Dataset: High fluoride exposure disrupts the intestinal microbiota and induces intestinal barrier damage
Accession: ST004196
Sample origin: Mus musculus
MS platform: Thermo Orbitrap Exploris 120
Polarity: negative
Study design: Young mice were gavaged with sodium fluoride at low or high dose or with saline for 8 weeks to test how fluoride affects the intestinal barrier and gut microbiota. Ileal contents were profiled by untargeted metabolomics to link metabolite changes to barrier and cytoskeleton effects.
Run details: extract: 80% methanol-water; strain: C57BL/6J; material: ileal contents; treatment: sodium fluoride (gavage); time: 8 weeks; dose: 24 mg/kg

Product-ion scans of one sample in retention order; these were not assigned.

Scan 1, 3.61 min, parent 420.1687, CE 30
79.9572	490
80.9650	551
269.1506	502
307.1401	861
311.1966	822
315.1364	523
315.1746	1080
357.1840	10000
406.1591	978
420.1681	606

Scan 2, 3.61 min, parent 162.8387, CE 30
44.9982	88
51.0700	77
91.0551	191
101.0237	80
119.0498	184
162.8387	10000

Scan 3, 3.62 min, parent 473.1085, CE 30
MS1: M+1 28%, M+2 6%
113.0244	104
167.0346	471
269.0446	10000
270.0481	207

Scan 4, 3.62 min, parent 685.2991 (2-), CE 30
494.2404	1350
560.2635	6182
560.7643	3176
641.2892	4939
641.7920	3091
989.4951	1895
1121.5446	1715
1265.5690	1980
1325.5986	10000
1326.6006	6313

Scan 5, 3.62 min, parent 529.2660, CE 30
58.9209	246
61.9882	160
80.9647	66
96.9601	63
113.0242	213
271.0592	56
351.0566	60
352.0582	87
353.0539	333
529.2659	10000

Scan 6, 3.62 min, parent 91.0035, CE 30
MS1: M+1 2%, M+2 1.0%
44.9981	10000

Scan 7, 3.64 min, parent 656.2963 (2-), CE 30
161.0452	1259
552.2667	2888
552.7682	1552
633.2928	3684
633.7942	2214
973.4988	1484
1087.5304	891
1105.5402	10000
1106.5428	5073
1267.5940	1349

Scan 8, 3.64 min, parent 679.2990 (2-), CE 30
161.0454	1497
335.1241	2394
552.2668	4102
552.7679	2075
633.2929	9771
633.7946	6172
1105.5411	10000
1106.5435	5063
1267.5959	1616
1268.5983	1530

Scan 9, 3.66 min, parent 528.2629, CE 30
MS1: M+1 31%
352.0568	80
528.2610	10000

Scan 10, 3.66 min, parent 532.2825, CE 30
59.0323	91
389.1814	111
431.1915	79
532.2794	10000

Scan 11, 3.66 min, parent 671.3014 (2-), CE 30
161.0452	1488
544.2690	3621
544.7711	1826
625.2957	8979
625.7971	5488
957.5042	966
1089.5454	10000
1090.5475	5117
1251.5983	1908
1252.6011	1248

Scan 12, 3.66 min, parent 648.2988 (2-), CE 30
161.0453	1013
544.2693	3015
544.7716	1576
625.2955	3525
625.7977	2012
957.5045	1300
1089.5459	10000
1090.5482	5283
1251.5992	1615
1252.5983	1005

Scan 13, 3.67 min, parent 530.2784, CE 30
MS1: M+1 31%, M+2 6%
59.0324	10000
80.9652	1935
101.0239	1938
113.0249	3186
197.0446	6157
239.2730	2539
389.1796	3757

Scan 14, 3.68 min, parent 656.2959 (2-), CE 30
161.0453	1478
552.7674	2642
633.7945	3567
634.2958	1614
974.5056	1292
1105.5419	3977
1106.5439	10000
1107.5474	3823
1108.5475	1095
1268.6039	1415

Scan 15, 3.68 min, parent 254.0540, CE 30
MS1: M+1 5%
79.9573	68
80.9652	167
147.0816	94
148.0856	68
165.0923	120
191.1076	126
192.1110	153
209.1176	213
210.1210	300
254.0532	10000

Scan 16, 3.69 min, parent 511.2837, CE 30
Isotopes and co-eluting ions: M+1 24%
80.9652	168
113.0244	198
120.0124	148
206.0464	165
283.2655	94
289.1802	94
290.1837	189
335.0230	219
335.2239	132
511.2848	10000

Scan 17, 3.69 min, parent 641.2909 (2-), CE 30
161.0456	1296
537.2593	2986
537.7637	1530
618.2880	4326
618.7898	2668
943.4934	1262
1075.5302	10000
1076.5321	5190
1237.5818	1494
1238.5900	822

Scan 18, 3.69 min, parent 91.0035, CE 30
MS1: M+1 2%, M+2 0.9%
44.9981	10000

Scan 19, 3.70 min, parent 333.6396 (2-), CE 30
78.9589	405
80.9652	208
152.9954	316
171.0060	279
199.9684	201
296.6212	982
297.1230	263
333.6392	10000
496.2739	320
514.2828	671

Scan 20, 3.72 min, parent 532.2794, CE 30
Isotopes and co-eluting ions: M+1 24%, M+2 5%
59.0324	93
282.0529	68
283.0608	108
356.1533	65
487.1239	125
532.2796	10000

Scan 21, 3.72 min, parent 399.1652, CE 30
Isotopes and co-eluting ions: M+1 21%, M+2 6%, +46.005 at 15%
59.0137	7041
71.0137	1937
75.0088	1757
89.0242	2634
101.0240	1252
113.0243	3525
175.1125	8018
193.0345	2096
219.1023	9072
399.1613	10000

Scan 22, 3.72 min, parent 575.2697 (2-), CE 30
161.0452	1080
471.2407	2379
471.7427	1202
552.2668	3286
552.7684	1782
811.4469	1119
943.4880	10000
944.4914	4585
1105.5411	1995
1106.5437	1096

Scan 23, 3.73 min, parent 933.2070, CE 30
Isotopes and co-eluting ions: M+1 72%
253.0500	10000
254.0540	316
269.0451	751
295.0616	226
431.0970	276
530.2744	196

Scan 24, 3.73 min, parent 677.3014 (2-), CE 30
221.0663	737
552.2667	946
633.2927	1035
633.7944	585
973.4993	797
1105.5406	972
1249.5842	1123
1250.5844	687
1309.6021	10000
1310.6061	6216

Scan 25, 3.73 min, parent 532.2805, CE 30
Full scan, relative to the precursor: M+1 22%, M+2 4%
59.0324	95
532.2792	10000

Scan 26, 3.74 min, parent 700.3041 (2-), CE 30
269.0445	956
552.2668	2937
552.7679	1694
633.2927	3291
633.7936	1976
973.4996	957
1105.5411	1128
1249.5800	1057
1309.6038	10000
1310.6072	6743

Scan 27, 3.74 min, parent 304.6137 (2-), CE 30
79.9572	140
80.9650	1914
96.9600	453
98.9562	74
120.0122	130
205.1234	57
223.1047	77
223.1335	2603
304.6136	10000
512.2655	311

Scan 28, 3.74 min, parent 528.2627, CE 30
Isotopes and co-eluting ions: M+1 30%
527.2515	73
528.0508	72
528.0934	53
528.2615	10000
528.4285	59
528.4702	68

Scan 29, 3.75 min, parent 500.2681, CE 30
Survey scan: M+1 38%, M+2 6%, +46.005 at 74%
55.5863	409
500.2675	10000

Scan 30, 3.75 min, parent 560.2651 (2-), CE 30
161.0453	1168
456.2356	2605
456.7374	1270
537.2614	2957
537.7630	1744
781.4348	1050
913.4777	10000
914.4817	4478
1075.5308	2025
1076.5337	1228

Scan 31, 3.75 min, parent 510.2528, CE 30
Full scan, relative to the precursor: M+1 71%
80.9654	71
85.0294	65
113.0245	166
120.0125	96
152.9956	96
289.1814	73
335.2235	186
423.2483	59
510.2519	10000

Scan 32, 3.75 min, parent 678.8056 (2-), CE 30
553.2698	1322
634.2964	1708
974.5035	1212
975.5029	1165
1106.5441	1343
1107.5469	1606
1251.5884	2021
1310.6084	4971
1311.6107	10000
1312.6127	3484

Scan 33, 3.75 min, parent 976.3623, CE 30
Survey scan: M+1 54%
530.2779	10000
531.2807	742

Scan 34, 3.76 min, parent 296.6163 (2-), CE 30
79.9572	177
80.9652	267
82.9613	78
96.9601	405
227.3130	119
260.0558	98
296.6162	10000
496.2740	292
497.2785	82
511.2549	110

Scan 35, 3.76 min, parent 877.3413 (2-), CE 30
175.0243	2227
221.0671	495
269.0450	10000
270.0481	1512
445.0764	1853
446.0790	436
530.2776	567
1309.6030	9102
1310.6074	5957
1311.6095	2346

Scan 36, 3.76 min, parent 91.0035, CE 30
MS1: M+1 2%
44.9981	10000

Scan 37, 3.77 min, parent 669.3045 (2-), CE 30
544.2693	1024
625.2941	1100
625.7975	762
957.5055	1093
1089.5461	1283
1233.5874	1526
1234.5889	903
1293.6093	10000
1294.6128	6387
1295.6208	867

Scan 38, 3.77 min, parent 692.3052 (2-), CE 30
544.2704	1594
625.2955	2520
625.7979	1731
957.5057	1239
1089.5470	1642
1233.5857	2035
1234.5898	1256
1293.6093	10000
1294.6129	6055
1295.6179	723

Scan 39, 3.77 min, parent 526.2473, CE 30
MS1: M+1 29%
113.0243	89
152.9955	229
351.0539	115
438.2705	62
439.2716	53
526.2461	10000

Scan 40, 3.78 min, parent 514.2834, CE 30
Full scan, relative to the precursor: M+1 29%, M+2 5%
435.1287	132
514.2824	10000

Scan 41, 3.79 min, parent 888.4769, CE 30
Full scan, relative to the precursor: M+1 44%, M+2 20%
500.2671	10000
501.2704	573

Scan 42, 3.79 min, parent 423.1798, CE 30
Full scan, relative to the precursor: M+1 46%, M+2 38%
80.9650	1907
96.9602	386
113.0242	439
201.1129	400
209.1181	732
227.1279	712
263.1642	422
323.1859	743
341.1964	3291
387.2014	10000

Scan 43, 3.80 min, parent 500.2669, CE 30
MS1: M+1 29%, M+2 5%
500.0732	74
500.1127	52
500.2666	10000
500.4202	69
500.4585	71

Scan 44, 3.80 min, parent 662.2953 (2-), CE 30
537.2608	3345
618.2885	4141
618.7864	2249
627.1295	3113
943.4871	2754
1075.5321	4131
1219.5707	4006
1220.5739	2649
1279.5935	10000
1280.6006	6392

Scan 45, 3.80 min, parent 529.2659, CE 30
58.9209	396
122.9754	63
124.0071	104
273.0762	107
353.0316	61
529.2650	10000

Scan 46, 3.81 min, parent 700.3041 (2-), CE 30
552.2670	5620
552.7690	3228
633.2932	10000
633.7953	5122
973.4977	2537
1105.5414	6279
1106.5437	2791
1249.5790	2979
1309.6047	3054
1310.6111	2343

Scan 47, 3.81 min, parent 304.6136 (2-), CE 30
79.9571	195
80.9650	4553
96.9599	583
195.1391	140
205.1229	309
223.1331	6992
304.6136	10000
306.1221	92
512.2642	342
513.2760	171

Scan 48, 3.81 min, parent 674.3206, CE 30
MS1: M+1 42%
74.9260	439
512.2679	61
603.1689	54
639.1485	62
674.3194	10000

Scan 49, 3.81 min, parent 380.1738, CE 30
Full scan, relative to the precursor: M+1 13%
79.9572	56
124.0070	199
160.8416	106
162.8392	59
252.0542	154
380.1732	10000

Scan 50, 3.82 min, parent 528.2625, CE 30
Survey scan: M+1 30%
528.0525	71
528.0938	60
528.2614	10000
528.4723	81

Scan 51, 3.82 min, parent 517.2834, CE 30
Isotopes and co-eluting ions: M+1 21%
516.2858	1704
517.0842	65
517.2859	10000
517.4899	69

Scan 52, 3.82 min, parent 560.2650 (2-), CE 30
131.0347	1665
471.2406	10000
471.7426	4736
472.2444	295
500.2682	408
537.2639	510
811.4457	4543
812.4502	1830
1075.5303	4062
1076.5356	2418

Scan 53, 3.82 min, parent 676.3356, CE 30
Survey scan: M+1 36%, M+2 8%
552.2679	53
676.3339	10000

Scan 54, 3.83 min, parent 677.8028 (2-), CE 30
552.2674	7434
552.7680	5145
633.2933	6328
633.7947	5250
973.4976	5553
1105.5411	10000
1106.5438	6291
1249.5837	4708
1250.5833	3074
1309.6056	4226

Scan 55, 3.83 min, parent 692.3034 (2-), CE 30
544.2694	6984
544.7711	3501
625.2953	10000
625.7972	5465
957.5038	3165
1089.5465	6252
1090.5450	3250
1233.5875	3856
1234.5874	2583
1293.6118	3900

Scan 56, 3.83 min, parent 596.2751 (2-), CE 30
127.5097	453
471.2408	581
552.2662	767
552.7671	475
811.4468	684
943.4876	867
1087.5294	1195
1088.5309	721
1147.5513	10000
1148.5543	5591

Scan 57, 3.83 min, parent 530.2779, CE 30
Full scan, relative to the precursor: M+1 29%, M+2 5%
58.9208	419
530.2770	10000

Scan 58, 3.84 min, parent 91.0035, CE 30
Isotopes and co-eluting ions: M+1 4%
44.9981	10000

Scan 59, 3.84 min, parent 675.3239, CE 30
74.9261	91
75.0316	56
75.0375	428
639.1400	149
675.3229	10000

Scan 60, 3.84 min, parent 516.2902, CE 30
515.2858	1366
516.0791	66
516.2838	10000
516.4876	60
